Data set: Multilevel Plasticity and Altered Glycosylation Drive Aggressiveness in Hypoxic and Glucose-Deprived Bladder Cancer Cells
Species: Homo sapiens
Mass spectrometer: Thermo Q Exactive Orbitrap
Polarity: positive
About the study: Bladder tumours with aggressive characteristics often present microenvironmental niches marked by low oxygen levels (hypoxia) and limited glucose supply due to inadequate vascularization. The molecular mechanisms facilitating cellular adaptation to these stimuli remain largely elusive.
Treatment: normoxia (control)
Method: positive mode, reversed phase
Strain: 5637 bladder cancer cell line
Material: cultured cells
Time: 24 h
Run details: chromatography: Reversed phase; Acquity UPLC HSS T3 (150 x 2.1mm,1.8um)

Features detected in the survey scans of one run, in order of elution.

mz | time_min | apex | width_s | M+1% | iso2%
258.0648 | 5.04 | 1.0e5 | 262 | - | -
181.1587 | 5.04 | 7.1e4 | 14 | - | -
125.9912 | 5.04 | 6.8e4 | 21 | - | -
181.0285 | 5.06 | 1.4e5 | 423 | - | -
223.1691 | 5.06 | 7.3e4 | 15 | - | -
295.9683 | 5.06 | 7.1e4 | 32 | - | -
149.0296 | 5.06 | 6.7e4 | 23 | - | -
166.9548 | 5.06 | 6.6e4 | 9 | - | -
141.1274 | 5.06 | 6.3e4 | 9 | - | -
289.2930 | 5.08 | 1.0e5 | 12 | - | -
136.0385 | 5.08 | 9.3e4 | 44 | - | -
158.9861 | 5.08 | 7.3e4 | 43 | - | -
249.1848 | 5.08 | 6.7e4 | 44 | - | -
143.0337 | 5.08 | 5.7e4 | 9 | - | -
115.9681 | 5.08 | 5.5e4 | 11 | - | -
136.0161 | 5.10 | 2.1e5 | 28 | - | -
113.9600 | 5.10 | 1.5e5 | 30 | - | -
244.2634 | 5.10 | 1.5e5 | 9 | - | -
110.0244 | 5.10 | 1.4e5 | 16 | - | -
166.9908 | 5.10 | 1.1e5 | 203 | - | -
125.9815 | 5.10 | 8.8e4 | 14 | - | -
110.0165 | 5.10 | 7.9e4 | 100 | - | -
289.9268 | 5.10 | 7.2e4 | 10 | - | -
178.9907 | 5.12 | 1.9e5 | 276 | - | -
218.9515 | 5.12 | 7.8e4 | 28 | - | -
302.9138 | 5.12 | 7.7e4 | 41 | - | -
138.0629 | 5.14 | 8.0e4 | 24 | - | -
195.1744 | 5.14 | 7.7e4 | 24 | - | -
167.0703 | 5.14 | 7.4e4 | 10 | - | -
143.0853 | 5.14 | 6.6e4 | 8 | - | -
113.9687 | 5.16 | 1.4e5 | 36 | - | -
154.9836 | 5.16 | 1.3e5 | 31 | - | -
99.5128 | 5.16 | 1.0e5 | 88 | - | -
256.2633 | 5.16 | 9.6e4 | 8 | - | -
182.9767 | 5.16 | 7.8e4 | 14 | - | -
155.0011 | 5.16 | 7.3e4 | 14 | - | -
195.0199 | 5.16 | 6.8e4 | 13 | - | -
165.9829 | 5.18 | 2.3e5 | 253 | - | -
243.9216 | 5.18 | 1.3e5 | 185 | - | -
153.0109 | 5.18 | 1.2e5 | 251 | - | -
197.0372 | 5.18 | 1.0e5 | 238 | - | -
197.1537 | 5.18 | 1.0e5 | 263 | - | -
83.0862 | 5.18 | 7.3e4 | 21 | - | -
117.0913 | 5.18 | 7.1e4 | 28 | - | -
413.2659 | 5.18 | 6.4e4 | 25 | - | -
119.0495 | 5.21 | 1.3e5 | 15 | - | -
343.2954 | 5.21 | 1.0e5 | 9 | - | -
153.9983 | 5.21 | 7.6e4 | 31 | - | -
110.1049 | 5.21 | 6.7e4 | 16 | - | -
289.5778 | 5.22 | 1.6e5 | 8 | - | -
442.2828 | 5.22 | 1.5e5 | 6 | - | -
240.0994 | 5.22 | 1.5e5 | 6 | - | -
175.1482 | 5.22 | 1.1e5 | 20 | - | -
195.1018 | 5.22 | 8.9e4 | 226 | - | -
83.0152 | 5.22 | 8.6e4 | 147 | - | -
610.1832 | 5.22 | 7.1e4 | 51 | - | -
154.9849 | 5.25 | 9.8e4 | 14 | - | -
252.6412 | 5.25 | 8.6e4 | 6 | - | -
130.4920 | 5.25 | 7.3e4 | 9 | - | -
462.2587 | 5.25 | 7.1e4 | 5 | - | -
126.0055 | 5.27 | 1.0e5 | 196 | - | -
140.0213 | 5.27 | 8.3e4 | 70 | - | -
281.5918 | 5.27 | 8.3e4 | 5 | - | -
124.0871 | 5.27 | 7.8e4 | 20 | - | -
140.4882 | 5.27 | 6.9e4 | 18 | - | -
127.9540 | 5.27 | 6.7e4 | 26 | - | -
90.0090 | 5.29 | 3.5e5 | 16 | - | -
266.1515 | 5.29 | 3.5e5 | 15 | - | -
193.1588 | 5.29 | 1.6e5 | 21 | - | -
234.2039 | 5.29 | 1.0e5 | 11 | - | -
108.0448 | 5.29 | 7.4e4 | 59 | - | -
109.0765 | 5.29 | 6.7e4 | 30 | - | -
71.9526 | 5.29 | 5.3e4 | 9 | - | -
196.0168 | 5.31 | 3.4e5 | 248 | - | -
242.2841 | 5.31 | 1.7e5 | 10 | - | -
211.1692 | 5.31 | 1.2e5 | 30 | - | -
130.0434 | 5.31 | 6.8e4 | 15 | - | -
129.1275 | 5.31 | 6.4e4 | 48 | - | -
91.0281 | 5.33 | 3.5e5 | 46 | - | -
181.1223 | 5.33 | 1.5e5 | 28 | - | -
239.1642 | 5.33 | 1.5e5 | 10 | - | -
214.2529 | 5.35 | 1.4e5 | 14 | - | -
301.2120 | 5.35 | 1.4e5 | 6 | - | -
154.9786 | 5.35 | 5.8e4 | 6 | - | -
168.1243 | 5.37 | 8.5e4 | 24 | - | -
153.0545 | 5.37 | 6.3e4 | 8 | - | -
127.9825 | 5.39 | 8.2e4 | 10 | - | -
511.4720 | 5.41 | 3.3e5 | 189 | 35 | -
229.0683 | 5.41 | 9.7e4 | 9 | - | -
248.6209 | 5.43 | 3.1e5 | 9 | - | -
288.6282 | 5.43 | 2.6e5 | 10 | - | -
261.1454 | 5.43 | 2.5e5 | 9 | - | -
478.2349 | 5.43 | 2.5e5 | 6 | - | -
539.2056 | 5.43 | 2.1e5 | 10 | - | -
309.5927 | 5.43 | 2.0e5 | 11 | - | -
451.2617 | 5.43 | 2.0e5 | 6 | - | -
348.5456 | 5.43 | 2.0e5 | 10 | - | -
136.0167 | 5.43 | 2.0e5 | 31 | - | -
446.2853 | 5.43 | 1.8e5 | 8 | - | -
324.4758 | 5.43 | 1.8e5 | 9 | - | -
